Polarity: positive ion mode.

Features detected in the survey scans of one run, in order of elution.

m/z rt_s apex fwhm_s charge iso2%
111.522 596 1.8e1 5 - -
127.963 596 5.1e0 2 - -
119.093 596 3.0e0 2 - -
415.215 596 3.0e1 5 - -
154.992 596 1.5e1 6 - -
113.017 596 1.2e1 4 - -
159.964 596 1.0e1 9 - -
145.934 597 1.4e1 5 - -
258.882 597 1.3e1 5 - -
101.511 598 4.1e0 5 - -
131.971 598 4.1e0 3 - -
142.955 599 3.0e0 4 - -
157.996 599 1.4e1 8 - -
286.899 599 5.1e0 3 - -
126.965 599 4.4e0 5 - -
130.015 600 7.3e0 4 - -
154.997 600 1.8e1 6 - -
111.986 600 1.7e1 4 - -
113.013 600 1.1e1 4 - -
523.276 600 3.0e0 5 - -
127.969 601 5.1e0 6 - -
110.019 602 3.7e1 57 - -
184.987 602 2.6e1 9 - -
453.760 602 3.0e0 5 - -
171.994 604 1.0e1 5 - -
415.210 604 1.5e1 4 - -
102.014 604 6.1e0 4 - -
110.018 605 3.5e1 4 - -
143.965 605 2.3e1 7 - -
102.097 605 4.1e0 5 - -
231.958 605 3.0e0 5 - -
100.508 606 2.7e1 12 - -
241.891 606 1.8e1 3 - -
204.970 606 4.1e0 5 - -
111.520 607 2.1e1 12 - -
128.028 607 3.0e0 4 - -
139.989 607 2.9e1 7 - -
102.127 607 3.0e0 5 - -
111.984 608 2.2e1 12 - -
112.515 608 1.2e1 5 - -
101.067 608 6.4e0 7 - -
110.522 608 6.1e0 3 - -
155.968 608 4.1e0 4 - -
145.934 608 1.3e1 4 - -
101.015 608 5.1e0 6 - -
112.518 609 1.4e1 9 - -
360.308 609 1.3e1 4 - -
169.981 609 1.3e1 4 - -
113.526 609 4.3e0 4 - -
350.252 609 3.0e0 3 - -
659.354 610 2.7e1 5 - -
368.152 610 1.9e1 6 - -
694.397 610 3.3e1 13 - -
243.869 610 4.2e0 4 - -
368.628 610 4.1e0 3 - -
141.960 611 4.3e1 11 - -
390.328 611 1.4e1 5 - -
661.375 611 5.1e0 3 - -
275.880 611 4.1e0 5 - -
109.523 611 3.0e0 6 - -
730.282 611 3.1e1 6 1 -
337.248 611 2.4e1 3 - -
113.019 611 9.9e0 6 - -
126.962 611 8.1e0 4 - -
153.982 611 6.1e0 3 - -
167.987 611 5.1e0 6 - -
160.972 611 4.1e0 4 - -
346.301 612 2.6e1 5 - -
699.360 612 2.5e1 10 - -
139.992 612 2.5e1 7 - -
169.983 612 1.6e1 6 - -
460.258 612 1.1e1 5 - -
101.010 612 7.1e0 4 - -
188.975 612 4.9e0 4 - -
367.147 612 2.6e1 5 - -
158.004 612 2.1e1 9 - -
241.883 612 1.8e1 5 - -
141.002 612 1.5e1 5 - -
147.970 612 6.1e0 3 - -
360.317 613 1.6e1 5 - -
213.891 613 5.1e0 4 - -
163.995 613 3.0e0 3 - -
415.219 613 2.6e1 9 - -
258.885 613 1.0e1 2 - -
381.259 614 1.0e1 4 - -
191.177 614 7.1e0 6 - -
109.523 614 3.0e0 6 - -
143.958 614 1.6e1 6 - -
677.385 614 1.2e1 3 - -
102.123 614 4.2e0 4 - -
101.071 615 9.1e0 6 - -
406.192 615 4.1e0 6 - -
160.980 615 3.0e0 5 - -
100.011 615 9.1e0 8 - -
125.967 615 5.7e0 3 - -
111.117 615 5.1e0 4 - -
733.308 616 5.1e0 5 - -
144.982 616 5.1e0 2 - -
109.019 616 5.1e0 3 - -
208.942 616 3.0e0 5 - -
111.518 616 2.8e1 9 - -
145.930 616 1.1e1 4 - -
659.354 617 2.2e1 5 - -
114.973 617 1.0e1 9 - -
366.650 617 5.1e0 5 - -
102.028 617 9.8e0 6 - -
110.524 618 9.1e0 3 - -
117.976 618 6.1e0 4 - -
102.506 618 3.0e0 4 - -
115.966 619 2.1e1 9 - -
142.996 619 6.1e0 3 - -
108.026 619 3.0e0 5 - -
390.322 619 1.9e1 5 - -
109.522 619 4.1e0 5 - -
171.146 619 3.2e0 5 - -
130.006 620 1.0e1 8 - -
141.001 620 1.0e1 5 - -
569.240 620 5.1e0 5 - -
346.304 620 2.7e1 5 - -
376.294 620 5.1e0 5 - -
368.158 621 1.1e1 3 - -
286.618 621 6.1e0 4 - -
128.954 622 3.9e1 13 - -
241.890 622 1.6e1 6 - -
135.118 622 9.2e0 6 - -
102.012 622 5.6e0 5 - -
146.969 622 3.0e0 4 - -
112.518 623 1.2e1 7 - -
460.265 623 5.1e0 4 - -
112.125 623 3.0e0 3 - -
111.984 624 2.3e1 5 - -
286.623 624 7.1e0 3 - -
102.131 624 4.1e0 6 - -
282.230 624 4.1e0 5 - -
360.313 625 1.5e1 5 - -
243.890 625 9.8e0 3 - -
115.965 626 2.0e1 3 - -
111.981 626 1.8e1 6 - -
492.281 626 1.4e1 7 - -
358.166 626 1.1e1 4 - -
368.664 626 8.1e0 5 - -
393.602 626 6.1e0 2 - -
158.003 627 1.4e1 8 - -
795.214 627 5.1e0 5 - -
731.783 627 5.1e0 5 - -
366.145 628 1.9e1 5 2 -
390.332 628 1.0e1 5 - -
577.276 628 1.0e1 4 - -
261.224 629 3.8e1 10 - -
367.655 629 2.0e1 7 - -
113.016 629 1.3e1 7 - -
171.999 629 9.1e0 3 - -
309.209 629 7.1e0 5 - -
729.296 629 4.1e0 5 - -
367.148 630 4.2e1 12 2 -
497.316 630 3.1e1 9 1 -
114.969 630 9.1e0 6 - -
165.984 630 8.5e0 6 - -
102.094 630 4.1e0 5 - -
569.221 630 1.0e1 3 - -
142.965 630 7.2e0 6 - -
515.314 631 1.6e1 3 - -
117.966 631 9.2e0 5 - -
154.995 631 1.9e1 3 - -
595.278 631 9.1e0 7 - -
695.414 632 2.9e1 3 - -
101.073 632 1.3e1 7 - -
573.241 632 6.1e0 4 - -
130.969 632 3.7e1 27 - -
156.977 632 1.3e1 7 - -
163.987 633 6.1e0 4 - -
468.323 633 1.1e1 4 - -
181.119 633 6.1e0 7 - -
243.899 633 6.1e0 4 - -
493.258 634 5.1e0 4 - -
114.014 634 3.0e0 5 - -
412.199 635 1.1e1 4 - -
100.012 635 1.0e1 6 - -
242.890 635 6.1e0 3 - -
128.956 636 3.2e1 2 - -
492.278 636 2.2e1 6 - -
139.991 637 2.7e1 17 - -
146.987 637 5.1e0 4 - -
145.931 638 1.1e1 8 - -
142.963 638 6.1e0 4 - -
156.966 638 6.1e0 5 - -
113.017 638 1.7e1 10 - -
111.521 639 2.6e1 23 - -
412.221 639 9.1e0 5 - -
101.503 639 4.5e0 4 - -
110.020 640 3.9e1 43 - -
100.509 640 3.4e1 24 - -
182.976 640 2.0e1 7 - -
492.281 640 1.9e1 6 - -
140.997 640 1.3e1 8 - -
130.001 640 9.1e0 2 - -
102.032 640 4.1e0 6 - -
143.962 641 2.7e1 30 - -
452.232 641 1.3e1 3 - -
104.110 641 3.0e0 4 - -
